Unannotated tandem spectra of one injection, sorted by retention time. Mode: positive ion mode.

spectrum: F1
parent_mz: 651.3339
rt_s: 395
101.0625 [5]
156.0908 [2]
224.0717 [4]
225.0260 [2]
246.1946 [2]
276.0253 [3]
280.1300 [2]
321.1555 [2]
331.1361 [2]
333.1803 [3]
341.1426 [2]
356.2487 [4]
362.1425 [3]
365.9245 [3]
369.1958 [4]
404.4412 [3]
411.2558 [2]
421.2125 [3]
452.8247 [3]
483.3980 [4]
531.3749 [3]
540.0115 [4]
566.3842 [3]
610.8823 [3]
611.3329 [4]
649.0310 [3]
649.4204 [4]
651.3376 [100]
$$$$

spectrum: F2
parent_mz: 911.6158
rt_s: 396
159.0489 [100]
198.8764 [58]
257.1097 [53]
277.1011 [68]
292.7197 [96]
349.0026 [66]
351.1573 [51]
353.6804 [82]
375.3301 [68]
396.2410 [50]
448.1920 [69]
449.1924 [52]
487.1238 [75]
487.3259 [56]
493.1703 [98]
494.7450 [62]
532.2187 [49]
536.5847 [51]
583.2259 [69]
608.1080 [50]
628.0286 [61]
737.2855 [59]
772.0140 [52]
777.4371 [73]
807.2466 [53]
831.0178 [79]
886.9303 [75]
892.0180 [52]
$$$$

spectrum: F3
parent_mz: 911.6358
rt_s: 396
160.1357 [5]
162.9878 [4]
166.0838 [7]
169.0803 [7]
175.1413 [6]
184.0750 [4]
211.0669 [4]
233.1695 [4]
242.0184 [4]
262.1198 [5]
331.1511 [4]
360.3554 [4]
391.1920 [3]
409.1636 [5]
448.1758 [5]
451.1801 [3]
482.2123 [4]
488.9595 [3]
515.2808 [4]
521.0579 [3]
576.1589 [4]
581.2134 [5]
594.2353 [3]
674.2796 [4]
705.2104 [3]
777.0265 [3]
868.0610 [3]
911.6467 [100]
$$$$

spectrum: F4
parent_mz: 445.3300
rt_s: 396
99.0822 [15]
119.0692 [19]
127.1455 [20]
137.0566 [17]
155.0031 [19]
156.0617 [17]
157.0158 [15]
157.1336 [19]
170.0930 [21]
175.1231 [15]
184.0078 [16]
210.0313 [18]
228.0674 [21]
249.9767 [18]
254.0385 [18]
272.0669 [33]
323.2246 [18]
382.2049 [50]
383.1772 [20]
401.1807 [20]
404.1470 [33]
404.1897 [100]
414.3278 [15]
416.3262 [17]
426.1944 [20]
442.3131 [18]
443.2802 [26]
443.3322 [16]
$$$$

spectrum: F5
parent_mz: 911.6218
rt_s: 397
184.0788 [3]
220.9450 [4]
224.9953 [5]
258.1308 [3]
277.1314 [3]
353.1618 [4]
354.2392 [3]
363.1328 [4]
420.0847 [3]
450.1668 [4]
487.3033 [3]
526.0334 [4]
526.9832 [3]
559.1299 [3]
594.1793 [4]
603.3015 [3]
620.1411 [3]
671.8614 [4]
684.0262 [3]
721.4000 [4]
737.0116 [3]
787.1093 [4]
796.5202 [3]
831.2654 [4]
906.9258 [3]
909.5340 [3]
909.6875 [3]
911.6301 [100]
$$$$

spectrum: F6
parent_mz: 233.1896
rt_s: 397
111.9215 [3]
119.0849 [6]
122.1014 [4]
133.1029 [9]
143.0967 [6]
144.0524 [4]
144.0885 [3]
145.0953 [8]
161.0990 [14]
175.0837 [5]
175.1171 [4]
187.1084 [4]
189.1588 [5]
190.1197 [3]
201.1302 [18]
203.1441 [3]
217.1573 [50]
217.1989 [6]
218.1380 [12]
218.1594 [19]
219.0651 [3]
219.7634 [3]
233.1873 [100]
$$$$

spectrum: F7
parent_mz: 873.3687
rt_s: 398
404.1899 [32]
405.1949 [4]
448.1770 [100]
449.1819 [26]
450.1698 [9]
$$$$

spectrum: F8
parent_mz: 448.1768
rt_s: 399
99.0779 [6]
121.1009 [4]
145.1033 [5]
155.0900 [5]
159.1256 [7]
173.1301 [45]
174.1398 [7]
175.1238 [4]
178.9942 [4]
179.0222 [4]
185.1269 [7]
190.1305 [5]
191.1230 [4]
191.1497 [7]
227.1442 [4]
232.0561 [4]
251.1619 [4]
255.2167 [8]
269.1962 [5]
276.0842 [4]
284.1861 [4]
316.2664 [4]
325.2337 [5]
331.1612 [4]
404.1939 [60]
405.1860 [8]
407.1908 [5]
448.1830 [100]
$$$$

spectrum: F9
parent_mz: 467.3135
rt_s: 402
171.1034 [91]
202.0830 [81]
234.0730 [58]
244.0900 [71]
251.0967 [90]
299.1505 [63]
325.1492 [62]
329.0367 [46]
339.1539 [52]
340.1806 [85]
347.2137 [37]
357.1638 [76]
361.1407 [50]
371.1187 [43]
375.1700 [95]
379.1236 [100]
384.1773 [57]
389.2731 [66]
393.2013 [38]
394.2012 [58]
403.1483 [68]
406.2457 [59]
429.2068 [87]
436.7381 [48]
447.3004 [46]
450.3351 [66]
$$$$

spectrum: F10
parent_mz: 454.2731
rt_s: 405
97.9954 [10]
131.0816 [5]
135.0058 [11]
135.0785 [19]
145.1030 [21]
152.9396 [18]
161.0925 [12]
179.9966 [14]
239.1438 [100]
240.1493 [13]
241.1529 [10]
252.1687 [10]
268.1352 [11]
280.1248 [9]
361.0124 [9]
393.1777 [14]
400.1891 [10]
$$$$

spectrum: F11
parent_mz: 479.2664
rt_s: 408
133.0628 [11]
133.0909 [11]
151.0791 [17]
156.0572 [81]
157.0625 [34]
165.0387 [12]
169.9791 [10]
174.0600 [19]
183.0816 [30]
184.0970 [24]
189.0609 [11]
190.0542 [15]
206.0334 [20]
317.1538 [28]
318.1670 [98]
319.1673 [33]
341.2328 [15]
345.8218 [11]
350.1638 [18]
353.1743 [12]
354.2289 [15]
366.1300 [11]
367.1320 [31]
368.1526 [18]
445.2686 [11]
447.2241 [11]
477.3136 [12]
479.2632 [100]
$$$$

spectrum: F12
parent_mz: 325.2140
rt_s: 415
187.2281 [25]
210.0083 [21]
215.2054 [20]
239.1666 [18]
243.1457 [17]
285.1799 [13]
290.1112 [11]
318.1484 [18]
325.2100 [100]
$$$$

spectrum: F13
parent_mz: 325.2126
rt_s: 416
131.0864 [100]
133.0956 [84]
174.1362 [36]
186.1983 [73]
186.2236 [86]
200.9039 [72]
203.1438 [79]
209.9931 [68]
241.2459 [48]
257.1389 [54]
282.2104 [56]
291.1514 [48]
317.1283 [43]
323.1026 [30]
$$$$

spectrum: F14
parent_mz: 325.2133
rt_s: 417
103.0648 [26]
110.1051 [28]
165.9789 [16]
173.1558 [21]
184.2101 [23]
186.2209 [94]
187.2203 [17]
193.1209 [17]
207.1127 [20]
215.0884 [29]
226.1769 [14]
229.0842 [32]
250.1069 [26]
261.8730 [10]
267.9950 [22]
268.1940 [19]
283.1440 [38]
287.0213 [16]
325.2084 [100]
$$$$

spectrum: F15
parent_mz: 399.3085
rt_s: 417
115.9586 [8]
133.9767 [6]
185.1343 [5]
189.1611 [5]
197.1479 [6]
209.1930 [7]
214.0446 [5]
223.1383 [2]
237.0491 [7]
245.9385 [4]
257.2267 [5]
263.1524 [4]
284.2729 [3]
289.9343 [5]
293.1110 [5]
299.9672 [7]
337.1971 [7]
341.1675 [12]
351.0150 [3]
359.1823 [8]
375.9723 [5]
397.3319 [4]
399.3097 [100]
$$$$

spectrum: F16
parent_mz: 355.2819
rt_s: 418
95.0842 [42]
107.0808 [11]
117.0608 [11]
121.0995 [11]
133.0369 [10]
135.1183 [12]
136.1111 [12]
137.0979 [14]
147.0810 [8]
148.0201 [11]
149.0782 [12]
165.1212 [6]
175.1481 [10]
188.1413 [14]
189.1449 [10]
190.1312 [11]
285.1870 [11]
304.1223 [14]
313.1844 [6]
323.2405 [9]
338.3485 [7]
341.1088 [9]
353.1357 [13]
355.2804 [100]
$$$$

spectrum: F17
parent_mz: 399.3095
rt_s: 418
115.9506 [5]
157.0989 [6]
219.0608 [5]
227.0461 [3]
229.1559 [4]
245.0867 [3]
262.0916 [7]
266.0835 [3]
274.2269 [6]
311.1652 [4]
311.9500 [5]
319.2026 [7]
319.2948 [5]
320.1972 [5]
337.1139 [4]
337.2173 [7]
341.1757 [15]
342.1754 [7]
356.1501 [8]
357.1560 [5]
358.1467 [8]
359.1955 [7]
360.1025 [3]
375.1704 [7]
393.9805 [3]
395.9688 [4]
399.3102 [100]
$$$$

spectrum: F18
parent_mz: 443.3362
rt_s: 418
140.0659 [3]
147.1180 [10]
159.1184 [8]
163.1460 [8]
167.9915 [8]
173.1299 [5]
178.0019 [7]
182.1326 [7]
197.1284 [6]
210.1329 [8]
257.2248 [10]
272.9935 [3]
284.1976 [4]
300.1382 [5]
300.1630 [3]
308.1422 [9]
314.2022 [10]
319.2283 [7]
322.9538 [3]
325.2161 [10]
359.1837 [15]
360.1793 [7]
441.2977 [8]
443.3302 [100]
$$$$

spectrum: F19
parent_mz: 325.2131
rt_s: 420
183.0822 [15]
208.0799 [16]
255.1261 [5]
322.1105 [11]
325.2108 [100]
$$$$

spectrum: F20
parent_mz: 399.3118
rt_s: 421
115.9582 [35]
118.9647 [10]
123.0432 [14]
151.9832 [10]
163.0051 [13]
169.0346 [12]
203.0391 [11]
205.0699 [10]
215.1015 [9]
228.9739 [7]
243.1030 [9]
270.9803 [7]
284.9626 [12]
286.0843 [10]
309.1371 [9]
309.1773 [9]
310.1364 [7]
312.1523 [11]
315.1434 [7]
319.1978 [8]
341.1822 [21]
350.9648 [7]
357.1532 [21]
358.1485 [7]
359.1832 [27]
375.1658 [12]
376.1736 [8]
399.3077 [100]
$$$$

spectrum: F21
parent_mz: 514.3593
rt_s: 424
99.0810 [14]
101.0944 [13]
108.0848 [18]
117.0886 [49]
159.1171 [17]
197.1104 [12]
207.1453 [14]
233.1685 [12]
247.1479 [12]
267.1888 [17]
273.1778 [13]
310.0029 [11]
313.2013 [48]
314.1969 [20]
321.0405 [12]
331.2055 [15]
332.2025 [12]
371.2290 [20]
388.2517 [18]
389.2494 [75]
390.2483 [24]
391.2619 [20]
429.2875 [17]
446.2880 [12]
447.2907 [100]
448.2914 [19]
505.3283 [20]
511.2104 [17]
$$$$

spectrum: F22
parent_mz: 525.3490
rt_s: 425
117.0895 [8]
167.0316 [3]
175.1459 [3]
197.1100 [2]
207.1283 [3]
216.1415 [3]
222.8928 [2]
224.1223 [2]
234.1702 [4]
243.1802 [3]
257.1042 [3]
273.0935 [5]
326.2069 [3]
331.2117 [3]
371.2406 [3]
372.2222 [2]
378.1849 [4]
387.2403 [3]
389.2706 [4]
447.2803 [6]
450.3161 [3]
467.2962 [3]
481.2697 [3]
483.4117 [3]
522.3246 [4]
523.2446 [2]
523.4137 [2]
525.3426 [100]
$$$$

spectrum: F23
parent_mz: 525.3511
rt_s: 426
102.1039 [2]
174.1295 [3]
195.1221 [3]
210.1145 [3]
217.1463 [3]
220.1067 [3]
221.0927 [4]
233.1709 [5]
235.1047 [2]
261.1331 [2]
265.1501 [3]
291.2227 [3]
294.1526 [3]
313.1956 [3]
314.2076 [3]
329.1808 [4]
331.2017 [2]
347.1831 [2]
358.2776 [2]
367.1831 [2]
372.2462 [4]
387.1929 [2]
389.2544 [6]
403.1999 [3]
469.2243 [3]
487.1846 [2]
523.2964 [2]
525.3478 [100]
$$$$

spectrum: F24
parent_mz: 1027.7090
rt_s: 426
115.0815 [6]
126.0533 [7]
176.1334 [4]
235.1944 [4]
288.8051 [4]
347.2007 [5]
359.1971 [5]
452.1860 [4]
456.1614 [4]
457.2961 [6]
492.1894 [4]
494.2664 [5]
543.1164 [4]
572.7863 [5]
665.3912 [8]
666.3875 [6]
676.8746 [4]
699.2217 [4]
723.3044 [4]
723.3446 [11]
725.9948 [4]
727.4893 [4]
785.5604 [4]
873.2101 [4]
946.1025 [4]
980.4547 [4]
1024.4838 [7]
1027.7070 [100]
$$$$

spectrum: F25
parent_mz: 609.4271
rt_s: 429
133.0837 [15]
137.0485 [10]
140.0671 [12]
149.1324 [10]
191.1421 [11]
196.0900 [15]
227.1179 [21]
244.1475 [10]
255.0756 [9]
285.2163 [12]
293.1760 [8]
307.2042 [100]
308.2114 [44]
309.1558 [11]
309.2428 [9]
313.3216 [14]
325.2195 [22]
326.2142 [9]
347.1963 [11]
366.1950 [11]
393.1310 [13]
487.2934 [11]
491.3313 [9]
513.3403 [11]
528.1673 [11]
549.1022 [13]
588.2398 [10]
604.3404 [10]
$$$$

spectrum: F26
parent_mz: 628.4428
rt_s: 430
147.0773 [7]
149.1296 [8]
220.0194 [7]
242.1513 [5]
250.0876 [10]
279.1555 [4]
293.1798 [8]
299.0590 [5]
307.0605 [4]
311.2918 [8]
324.2199 [7]
325.2140 [100]
326.2170 [30]
343.2198 [7]
369.1736 [5]
369.3196 [5]
392.1949 [4]
406.2318 [7]
417.1411 [6]
457.6861 [9]
461.0610 [6]
475.7727 [4]
566.3842 [6]
582.8267 [6]
609.3589 [7]
611.4315 [4]
625.0212 [5]
626.4008 [5]
$$$$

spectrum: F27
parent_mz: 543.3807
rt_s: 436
117.0902 [46]
125.0918 [15]
135.1028 [16]
157.0992 [20]
157.1192 [16]
175.1338 [35]
210.1201 [23]
231.0639 [15]
233.1688 [17]
249.1165 [18]
255.1629 [14]
267.0824 [16]
283.2533 [15]
313.1819 [17]
313.2054 [31]
313.2300 [17]
319.1920 [16]
331.2050 [68]
362.1910 [23]
373.3305 [19]
376.3245 [14]
389.2505 [70]
435.1996 [16]
447.2895 [100]
478.3458 [17]
504.3318 [16]
505.3219 [30]
541.3138 [32]
$$$$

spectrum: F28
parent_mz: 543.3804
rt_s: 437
100.0848 [16]
102.0659 [17]
115.0720 [23]
117.0943 [36]
175.1282 [15]
176.1385 [11]
233.1420 [13]
233.1745 [19]
271.1539 [13]
291.2257 [22]
313.1863 [16]
329.2006 [15]
331.2070 [25]
332.2181 [19]
365.2148 [14]
370.1717 [15]
387.2286 [12]
389.2537 [100]
390.2497 [15]
429.2889 [20]
445.2775 [36]
447.2857 [93]
448.2874 [25]
449.3173 [11]
488.3047 [14]
505.2752 [20]
505.3307 [46]
506.3286 [37]
$$$$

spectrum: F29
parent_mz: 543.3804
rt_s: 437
117.0893 [96]
118.0947 [12]
175.1306 [44]
197.1920 [13]
215.1605 [12]
223.1042 [19]
255.1502 [19]
273.1473 [14]
283.2619 [18]
311.1939 [12]
313.2032 [34]
326.2045 [13]
331.2079 [69]
333.2217 [12]
372.0692 [12]
389.2497 [71]
390.2392 [18]
390.2610 [28]
430.2827 [12]
445.2842 [39]
447.2961 [100]
448.2898 [18]
482.2271 [12]
503.3246 [16]
504.3133 [16]
505.3354 [40]
519.5690 [17]
540.3965 [15]
$$$$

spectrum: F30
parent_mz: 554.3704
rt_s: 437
115.0731 [1]
117.0918 [2]
173.1173 [1]
175.1291 [1]
208.9865 [1]
236.0047 [1]
251.1893 [1]
252.8723 [1]
294.1739 [2]
298.1048 [2]
299.1948 [1]
313.1924 [2]
331.2146 [2]
334.1896 [2]
340.3184 [4]
341.3255 [1]
388.2551 [1]
398.2202 [2]
447.2842 [6]
448.2971 [2]
462.3036 [1]
489.3259 [1]
497.2860 [7]
498.2928 [4]
505.3271 [2]
512.2970 [1]
551.8711 [2]
554.3705 [100]
$$$$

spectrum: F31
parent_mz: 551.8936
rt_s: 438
115.0749 [35]
117.0902 [65]
141.0692 [43]
157.1121 [33]
175.1346 [28]
197.1129 [24]
216.1429 [24]
219.0802 [36]
252.1271 [40]
257.2311 [26]
263.0649 [25]
263.9437 [34]
299.0639 [26]
301.9474 [35]
309.1500 [30]
313.2108 [28]
331.2065 [34]
340.3171 [80]
389.2534 [77]
443.0595 [25]
447.2882 [100]
468.1605 [25]
478.1443 [34]
479.3541 [38]
497.2786 [26]
505.3463 [28]
507.0796 [25]
549.3709 [30]
$$$$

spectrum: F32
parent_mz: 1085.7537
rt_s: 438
175.1327 [3]
196.0711 [3]
233.1483 [3]
233.1668 [3]
309.1792 [3]
348.2076 [3]
383.3093 [3]
391.0184 [3]
428.8497 [3]
553.3160 [3]
648.2624 [5]
666.6404 [10]
667.6324 [4]
709.4565 [4]
725.4271 [3]
749.4736 [2]
841.3124 [2]
909.4237 [3]
922.5215 [2]
953.5203 [4]
980.9545 [3]
993.5514 [3]
1022.8339 [5]
1023.5481 [3]
1082.7588 [3]
1083.3491 [4]
1083.6527 [3]
1085.7528 [100]
$$$$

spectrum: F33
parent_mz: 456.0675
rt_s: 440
96.0938 [5]
148.0183 [10]
150.0370 [8]
154.0675 [5]
156.0772 [6]
159.1196 [6]
163.0347 [8]
167.9921 [5]
179.9939 [46]
180.9977 [12]
181.9895 [6]
182.0088 [21]
191.9923 [20]
207.0038 [95]
208.0049 [8]
208.9993 [6]
209.0909 [5]
230.0763 [5]
255.0936 [23]
256.1006 [8]
257.1057 [7]
272.0568 [23]
274.0513 [6]
289.0821 [100]
290.0878 [12]
291.0757 [12]
315.2444 [5]
399.2121 [5]
$$$$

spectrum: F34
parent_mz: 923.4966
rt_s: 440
155.0714 [1]
156.0260 [1]
250.0340 [1]
304.2708 [2]
344.6997 [1]
442.1531 [1]
475.3383 [1]
481.2901 [1]
494.2955 [1]
507.0100 [1]
533.3979 [1]
545.3408 [1]
558.3058 [1]
591.9382 [1]
595.2128 [1]
596.0435 [1]
625.2194 [1]
631.4919 [1]
638.5919 [1]
644.0074 [1]
666.6354 [1]
747.4725 [1]
803.0915 [1]
806.5570 [1]
853.7471 [1]
867.4749 [1]
921.7278 [1]
923.4937 [100]
$$$$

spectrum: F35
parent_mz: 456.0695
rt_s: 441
122.0996 [5]
136.0226 [6]
140.0531 [5]
145.1040 [5]
148.0221 [9]
154.0685 [10]
163.0543 [4]
177.9824 [4]
179.9734 [5]
179.9946 [21]
180.0249 [6]
181.0003 [8]
182.0071 [4]
182.9898 [6]
191.9955 [14]
207.0065 [50]
208.0083 [10]
208.9979 [5]
246.1583 [4]
255.0931 [27]
272.0570 [18]
274.0541 [5]
289.0255 [5]
289.0811 [100]
290.0821 [6]
292.0883 [4]
453.2672 [5]
$$$$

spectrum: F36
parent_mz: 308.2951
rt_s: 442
100.1101 [7]
102.0467 [6]
121.1003 [10]
124.0235 [5]
133.0645 [6]
137.0555 [6]
137.1290 [7]
164.1479 [8]
166.1589 [6]
166.9799 [4]
167.9923 [100]
168.9994 [14]
169.9916 [19]
184.1686 [8]
184.2079 [7]
226.2212 [7]
227.0437 [7]
308.2949 [20]
$$$$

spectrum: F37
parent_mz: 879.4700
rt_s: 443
174.0844 [5]
183.0699 [4]
188.0885 [6]
280.0145 [5]
283.0151 [5]
372.1769 [5]
381.1213 [5]
425.1631 [5]
450.0812 [6]
459.3011 [5]
473.1989 [4]
481.2950 [5]
489.3867 [5]
494.7271 [5]
498.2823 [4]
502.3254 [6]
506.3657 [4]
541.2020 [4]
575.1528 [5]
576.5100 [9]
585.3065 [5]
601.5241 [5]
605.9222 [5]
637.2262 [6]
679.2374 [4]
822.8728 [8]
876.5115 [5]
879.4738 [100]
$$$$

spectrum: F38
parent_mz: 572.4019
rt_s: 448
97.0657 [15]
115.0729 [23]
116.1002 [16]
117.0894 [29]
155.1852 [18]
255.1586 [22]
263.1265 [14]
266.1396 [15]
273.1837 [15]
291.2253 [14]
313.1968 [23]
331.2024 [22]
332.2164 [17]
358.2146 [17]
371.2645 [15]
389.2486 [100]
390.2590 [19]
429.2729 [26]
437.1778 [14]
445.2701 [18]
447.2994 [86]
448.2969 [22]
487.3256 [39]
503.3234 [28]
505.3379 [86]
537.1454 [22]
562.4478 [14]
563.3748 [37]
$$$$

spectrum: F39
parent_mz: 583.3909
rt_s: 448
117.0920 [2]
175.1304 [2]
211.1000 [2]
221.1328 [2]
228.9884 [2]
231.1182 [2]
279.9058 [2]
280.0902 [2]
299.1449 [2]
313.2076 [2]
329.1977 [2]
332.2078 [2]
335.1656 [2]
336.1353 [2]
371.0373 [2]
381.2069 [2]
387.2297 [2]
389.2626 [4]
415.3102 [2]
429.2778 [2]
447.2892 [4]
448.2891 [3]
487.3376 [2]
503.3247 [3]
505.3367 [2]
558.0165 [4]
581.3872 [2]
583.3927 [100]
$$$$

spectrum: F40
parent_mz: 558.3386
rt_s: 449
99.0793 [9]
105.0718 [10]
115.0747 [15]
126.0183 [9]
133.0619 [9]
133.1026 [7]
143.0846 [7]
161.0962 [19]
187.1158 [25]
209.0821 [8]
239.1429 [100]
240.1410 [7]
258.1816 [7]
281.1572 [15]
307.1776 [15]
343.2023 [45]
344.2172 [25]
357.1913 [9]
367.2807 [8]
385.1795 [8]
409.1314 [7]
435.2430 [8]
463.2651 [15]
517.2209 [6]
519.1912 [7]
542.3412 [12]
547.1320 [9]
558.3354 [8]
$$$$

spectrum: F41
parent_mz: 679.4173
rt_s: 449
115.0877 [1]
128.0310 [1]
133.0980 [1]
159.1209 [1]
184.0712 [1]
191.1823 [1]
197.1575 [1]
219.1720 [2]
220.1836 [1]
229.1705 [1]
267.0078 [1]
267.1319 [1]
295.2402 [1]
324.1942 [1]
325.1863 [1]
325.2213 [1]
337.1191 [1]
371.1242 [1]
385.3041 [1]
397.2340 [1]
433.3422 [1]
461.3543 [1]
529.3164 [1]
530.3043 [1]
561.3537 [1]
563.2985 [1]
677.3998 [3]
679.4174 [100]
$$$$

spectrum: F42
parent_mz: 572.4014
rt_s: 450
108.0858 [15]
115.0751 [16]
117.0742 [18]
117.0924 [49]
123.1132 [12]
155.1073 [10]
175.1310 [16]
176.1353 [20]
186.1326 [12]
248.1382 [11]
291.1566 [15]
292.2248 [11]
313.1981 [21]
331.2071 [57]
371.2384 [19]
372.2477 [12]
389.2488 [99]
390.2518 [18]
445.2650 [13]
447.2904 [100]
448.2961 [27]
505.3354 [50]
506.3378 [24]
545.3601 [12]
561.3589 [15]
563.3716 [32]
564.3757 [12]
570.3846 [15]
$$$$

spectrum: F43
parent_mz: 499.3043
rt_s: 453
96.9216 [16]
129.0644 [11]
164.1419 [11]
165.0907 [36]
167.0782 [11]
167.9895 [12]
179.1129 [15]
181.1251 [34]
181.9299 [10]
198.8634 [9]
200.1580 [10]
206.1085 [7]
208.1278 [11]
236.1268 [35]
240.1568 [8]
245.0287 [8]
251.1279 [9]
300.2080 [10]
319.0824 [7]
319.2361 [8]
329.1944 [7]
331.1476 [18]
358.8876 [4]
436.2132 [9]
497.2831 [8]
497.4269 [8]
499.3036 [100]
$$$$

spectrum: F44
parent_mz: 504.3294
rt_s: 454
151.0746 [23]
160.0774 [20]
167.9855 [13]
168.0025 [14]
181.1250 [24]
197.0772 [10]
208.1322 [15]
209.1098 [13]
228.1093 [13]
236.1300 [27]
237.1310 [32]
264.1625 [10]
288.0907 [11]
300.0498 [14]
315.1109 [11]
361.2243 [10]
365.2017 [18]
391.1931 [9]
392.1977 [33]
392.2263 [15]
444.3034 [21]
445.3078 [8]
446.2878 [8]
449.2701 [13]
472.1935 [12]
502.3025 [26]
502.3473 [8]
504.3358 [100]
$$$$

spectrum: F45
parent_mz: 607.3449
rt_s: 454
163.0367 [5]
168.1149 [3]
177.1142 [3]
189.1291 [2]
195.1191 [3]
211.1380 [3]
212.0970 [2]
240.1396 [3]
274.1104 [2]
307.2564 [2]
325.2101 [4]
329.2114 [3]
335.2113 [2]
338.1249 [4]
351.1836 [3]
360.0771 [2]
379.1758 [8]
380.1743 [2]
413.2286 [4]
435.2078 [4]
463.2905 [2]
496.2485 [3]
528.0244 [3]
547.4511 [2]
571.2672 [2]
589.2776 [2]
604.8508 [2]
607.3467 [100]
$$$$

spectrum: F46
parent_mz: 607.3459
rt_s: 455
119.0856 [3]
161.1016 [2]
175.1148 [2]
214.1403 [2]
239.0253 [2]
240.1404 [2]
263.0980 [3]
265.0792 [1]
279.2273 [3]
281.8513 [2]
345.2470 [2]
357.9730 [3]
379.1775 [3]
380.1758 [2]
397.1697 [2]
413.2118 [1]
435.1947 [4]
441.7980 [2]
447.2869 [2]
457.0028 [2]
541.4077 [2]
551.2935 [2]
552.3283 [2]
558.3115 [1]
579.2748 [2]
587.3947 [2]
589.2902 [1]
607.3435 [100]
$$$$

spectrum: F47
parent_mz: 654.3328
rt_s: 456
337.0312 [15]
393.0863 [30]
469.1176 [6]
525.1815 [25]
526.1971 [5]
581.2430 [100]
582.2468 [34]
637.3051 [72]
638.3077 [29]
$$$$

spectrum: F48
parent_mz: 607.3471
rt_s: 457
133.0844 [4]
173.1153 [4]
175.0766 [4]
183.0614 [3]
217.1326 [3]
227.1034 [5]
232.0716 [4]
237.0385 [3]
238.0360 [4]
245.0889 [3]
250.0969 [4]
279.2085 [3]
312.0352 [4]
333.2746 [5]
376.0971 [5]
376.2155 [3]
379.1769 [7]
406.3204 [3]
414.2487 [3]
422.2913 [3]
432.3121 [4]
435.2280 [3]
437.2376 [4]
448.2976 [3]
507.2948 [3]
548.3379 [4]
560.4283 [3]
607.3467 [100]
$$$$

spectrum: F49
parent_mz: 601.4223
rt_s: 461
117.0920 [61]
118.0965 [16]
157.1069 [19]
175.1339 [25]
182.0831 [11]
211.0951 [19]
233.1735 [50]
257.1339 [21]
281.1566 [12]
331.2159 [24]
335.1431 [13]
371.2321 [26]
372.2459 [16]
389.2487 [93]
409.2653 [35]
429.3024 [14]
445.2781 [12]
447.2504 [23]
447.2898 [100]
448.3042 [12]
463.2686 [20]
487.3146 [14]
491.2729 [22]
491.4568 [12]
505.3358 [74]
506.3394 [21]
543.3825 [42]
563.3799 [40]
$$$$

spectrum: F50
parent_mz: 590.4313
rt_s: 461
101.0763 [19]
115.0768 [68]
117.0867 [72]
137.1083 [26]
151.0911 [24]
153.1599 [18]
157.1227 [51]
175.1351 [69]
193.1452 [19]
216.1479 [18]
233.1744 [55]
236.1226 [20]
244.1317 [19]
255.2166 [21]
262.1423 [38]
280.1513 [26]
301.1695 [20]
309.2307 [38]
322.1801 [20]
354.2224 [22]
356.0909 [18]
367.2775 [27]
425.3034 [23]
529.3986 [22]
530.3458 [100]
531.3553 [34]
588.3528 [26]
588.4606 [20]
$$$$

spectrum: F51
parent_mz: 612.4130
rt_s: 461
117.0853 [1]
164.0863 [2]
173.1246 [1]
199.9377 [2]
215.1432 [2]
215.1694 [2]
233.1691 [2]
283.2334 [1]
283.2655 [5]
285.0897 [1]
302.2031 [2]
311.1125 [2]
313.1973 [2]
323.0866 [2]
331.2059 [2]
339.2709 [2]
371.2588 [2]
389.2546 [3]
390.2428 [1]
447.2794 [4]
466.2213 [1]
505.3362 [2]
521.3211 [2]
559.4288 [1]
573.0992 [2]
608.3479 [2]
610.2974 [1]
612.4106 [100]
$$$$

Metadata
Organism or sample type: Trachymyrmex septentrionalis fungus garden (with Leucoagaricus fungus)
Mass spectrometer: maXis
Study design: Fungus gardens of the ant Trachymyrmex septentrionalis were collected from colonies at several sites and extracted with dichloromethane-methanol. The study is a survey of fungus garden chemistry by LC-MS/MS, with solvent blanks and standard mixes as controls.
Material: fungus garden
Extract: dichloromethane-methanol 2:1
Method: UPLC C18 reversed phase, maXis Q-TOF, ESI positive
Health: healthy
Latitude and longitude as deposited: 33.08 N, 81.77 W
Setting: Georgia (colony collection site)
Title: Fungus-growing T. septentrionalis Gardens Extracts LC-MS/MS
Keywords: Trachymyrmex septentrionalis
Repository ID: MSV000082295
